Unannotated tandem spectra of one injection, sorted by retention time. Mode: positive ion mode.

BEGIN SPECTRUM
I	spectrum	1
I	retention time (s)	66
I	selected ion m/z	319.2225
m/z	intensidad
109.1011	7.9
124.9845	6.8
128.9629	5.4
162.9747	100.0
167.9519	9.4
175.0777	5.7
180.9862	10.7
187.8945	5.6
205.7944	8.7
217.8988	6.4
238.9703	9.7
240.8944	6.4
240.9887	74.2
319.2235	27.8
END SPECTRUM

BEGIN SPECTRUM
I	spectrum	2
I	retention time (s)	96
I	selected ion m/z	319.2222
m/z	intensidad
102.9557	10.0
107.0877	10.2
116.9628	7.0
136.9668	8.2
162.9738	100.0
163.9753	9.7
167.9622	7.0
180.9842	13.1
181.0102	7.3
192.1055	7.5
217.0242	9.5
240.9885	47.9
317.0810	8.8
319.2248	24.3
END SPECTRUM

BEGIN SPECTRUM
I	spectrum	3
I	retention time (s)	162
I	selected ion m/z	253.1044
m/z	intensidad
139.1086	7.8
140.1386	5.3
160.1116	5.8
163.1138	6.0
172.0309	5.5
193.0829	26.7
195.0593	5.8
195.1054	6.3
196.1037	7.5
197.1152	10.0
199.0916	5.2
213.0868	5.6
246.1148	5.3
253.1052	100.0
END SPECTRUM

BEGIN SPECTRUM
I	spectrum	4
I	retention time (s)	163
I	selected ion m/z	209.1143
m/z	intensidad
123.1223	4.9
130.1193	8.2
137.0948	6.4
142.0440	4.9
149.1325	4.8
151.0717	6.4
161.0983	4.8
169.0574	5.5
189.1280	6.7
190.0757	4.9
191.1018	18.1
207.1052	5.7
207.1732	5.6
209.1142	100.0
END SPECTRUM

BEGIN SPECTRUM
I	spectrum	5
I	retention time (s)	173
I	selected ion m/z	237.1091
m/z	intensidad
94.1169	11.2
95.0906	20.7
105.0692	14.8
113.0939	14.6
119.0851	10.2
139.0778	15.0
145.0702	10.2
177.1267	12.1
181.0835	27.9
193.1198	12.0
219.1367	21.8
221.1187	14.4
235.1346	12.3
237.1081	100.0
END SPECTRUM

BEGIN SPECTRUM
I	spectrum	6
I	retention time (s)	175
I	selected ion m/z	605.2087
m/z	intensidad
178.0953	12.2
229.1214	16.6
242.1160	14.4
270.1072	21.0
297.1334	11.7
305.1331	14.2
313.1679	11.7
314.1012	100.0
315.1013	40.1
321.1330	11.5
322.1291	12.6
329.1688	12.6
586.3157	11.7
603.2452	24.5
END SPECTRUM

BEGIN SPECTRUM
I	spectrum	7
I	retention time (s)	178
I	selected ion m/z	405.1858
m/z	intensidad
109.0989	14.2
163.0779	9.7
175.0947	12.0
190.1311	10.9
191.1064	12.0
223.1251	12.3
251.0899	12.6
307.1899	16.2
329.1722	100.0
330.1719	17.0
385.2350	12.5
386.2379	10.6
403.1747	11.4
405.1912	27.6
END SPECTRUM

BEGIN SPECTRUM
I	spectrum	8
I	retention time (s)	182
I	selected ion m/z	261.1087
m/z	intensidad
103.0542	12.1
116.1060	94.8
119.0847	12.3
131.0516	18.3
135.0819	11.6
149.0913	16.4
157.1013	11.4
179.1051	54.7
184.9893	11.9
191.0640	11.8
201.0880	12.9
221.1172	19.0
246.1477	29.1
261.1085	100.0
END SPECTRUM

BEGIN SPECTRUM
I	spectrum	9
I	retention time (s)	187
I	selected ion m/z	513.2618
m/z	intensidad
95.0498	10.3
103.0646	8.7
127.1138	8.3
151.0735	11.5
217.0591	7.7
242.0911	8.0
264.1323	13.6
268.1529	8.7
289.1696	10.1
313.0428	10.0
363.1437	10.1
475.2347	8.6
481.2716	8.4
513.2659	100.0
END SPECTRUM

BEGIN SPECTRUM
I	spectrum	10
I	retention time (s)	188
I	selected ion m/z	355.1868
m/z	intensidad
133.0334	2.2
137.0949	2.8
189.0940	3.2
201.0850	2.8
201.1668	2.3
265.1007	3.5
293.0751	3.2
298.1423	5.6
352.2100	2.8
353.0992	4.0
353.1548	3.8
353.1960	2.6
353.2653	3.2
355.1883	100.0
END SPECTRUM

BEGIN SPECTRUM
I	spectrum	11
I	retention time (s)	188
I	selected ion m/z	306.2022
m/z	intensidad
106.0727	6.6
115.0592	6.8
137.0938	9.0
146.0622	11.0
156.0692	9.2
159.0683	8.9
160.0768	14.8
161.0954	8.5
184.0986	14.0
188.1067	73.7
229.1172	7.6
247.1293	7.8
287.1566	7.6
306.2031	100.0
END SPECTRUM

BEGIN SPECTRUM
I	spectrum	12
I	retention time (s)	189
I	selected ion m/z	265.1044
m/z	intensidad
109.1011	7.7
123.1181	5.0
125.0488	3.6
137.0935	9.9
144.0437	13.8
197.0526	6.0
197.1184	49.8
198.1149	12.6
203.0149	3.8
203.0682	4.0
219.1019	16.3
263.1252	35.4
263.1681	10.4
265.1055	100.0
END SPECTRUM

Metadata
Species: Cyanobacteria
MS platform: maXis
Preparation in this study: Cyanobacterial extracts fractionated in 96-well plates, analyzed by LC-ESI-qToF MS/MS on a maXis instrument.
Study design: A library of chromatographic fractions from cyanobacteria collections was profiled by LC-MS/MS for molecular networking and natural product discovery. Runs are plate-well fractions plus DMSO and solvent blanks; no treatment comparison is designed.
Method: LC-ESI-qToF MS/MS, maXis
Dataset: Cyanobacteria
